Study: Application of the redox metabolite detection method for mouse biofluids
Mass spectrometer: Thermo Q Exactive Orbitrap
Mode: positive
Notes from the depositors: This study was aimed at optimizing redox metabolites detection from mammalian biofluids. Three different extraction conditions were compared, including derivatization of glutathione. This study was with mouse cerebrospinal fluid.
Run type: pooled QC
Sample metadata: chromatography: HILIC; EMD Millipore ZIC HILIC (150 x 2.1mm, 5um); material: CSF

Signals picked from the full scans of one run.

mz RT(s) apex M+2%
79.021 93 2.5e4 -
251.047 94 2.7e4 -
872.767 94 2.6e4 -
436.304 96 3.4e4 -
241.154 96 3.2e4 -
173.154 96 2.6e4 -
422.338 96 2.5e4 -
127.087 96 2.3e4 -
207.017 96 2.2e4 -
766.690 97 3.9e4 -
710.627 97 3.4e4 -
839.786 97 3.2e4 -
294.122 97 3.1e4 -
144.065 97 2.9e4 -
193.002 99 3.0e4 -
74.104 99 3.0e4 -
112.076 99 2.6e4 -
180.159 100 3.1e4 -
305.171 100 2.3e4 -
191.128 100 2.3e4 -
125.096 102 3.7e4 -
275.258 102 2.9e4 -
291.253 102 2.7e4 -
411.179 102 2.6e4 -
277.237 102 2.3e4 -
287.221 102 2.3e4 -
300.169 102 2.1e4 -
239.128 103 2.9e4 -
136.112 103 2.9e4 -
159.100 103 2.6e4 -
172.097 103 2.6e4 -
120.089 103 2.6e4 -
139.075 103 2.4e4 -
118.086 105 2.8e4 -
317.149 105 2.8e4 -
179.997 105 2.2e4 -
91.054 106 2.7e4 -
346.310 108 3.0e4 -
428.337 108 3.0e4 -
221.138 108 2.3e4 -
234.134 108 1.9e4 -
389.111 109 4.0e4 -
413.340 109 3.8e4 -
925.269 109 3.7e4 -
924.269 109 3.7e4 -
143.118 109 3.6e4 -
480.157 109 3.5e4 -
121.040 109 3.4e4 -
574.494 109 3.1e4 -
376.060 109 3.1e4 -
142.086 109 2.5e4 -
432.238 111 3.2e4 -
657.226 111 3.1e4 -
124.039 111 3.1e4 -
337.296 111 2.7e4 -
229.086 111 2.5e4 -
473.362 112 2.2e4 -
197.154 112 2.2e4 -
226.097 114 3.0e4 -
713.647 114 2.5e4 -
832.239 115 4.0e4 -
502.041 115 3.9e4 -
74.060 115 2.7e4 -
710.628 115 2.3e4 -
185.117 117 2.7e4 -
213.232 117 2.4e4 -
337.143 117 2.3e4 -
736.542 118 3.3e4 -
835.756 120 3.7e4 -
657.584 120 3.1e4 -
806.721 121 2.9e4 -
229.199 121 2.9e4 -
200.201 121 2.7e4 -
172.141 121 2.4e4 -
177.055 123 4.0e4 -
833.240 123 3.7e4 -
226.159 123 3.7e4 -
322.910 123 2.4e4 -
217.107 124 2.8e4 -
436.399 124 2.3e4 -
410.186 126 3.3e4 -
158.190 126 3.2e4 -
115.075 126 3.0e4 -
489.304 126 2.4e4 -
252.159 126 2.3e4 -
118.068 127 3.9e4 -
264.180 127 3.0e4 -
135.080 127 2.3e4 -
278.269 129 3.1e4 -
780.705 129 3.0e4 -
355.284 130 3.3e4 -
287.221 130 3.1e4 -
344.892 130 2.7e4 -
478.389 130 2.7e4 -
225.196 133 3.9e4 -
230.248 133 3.7e4 -
296.243 133 3.5e4 -
172.181 133 3.5e4 -
272.258 133 3.4e4 -
371.327 133 3.4e4 -
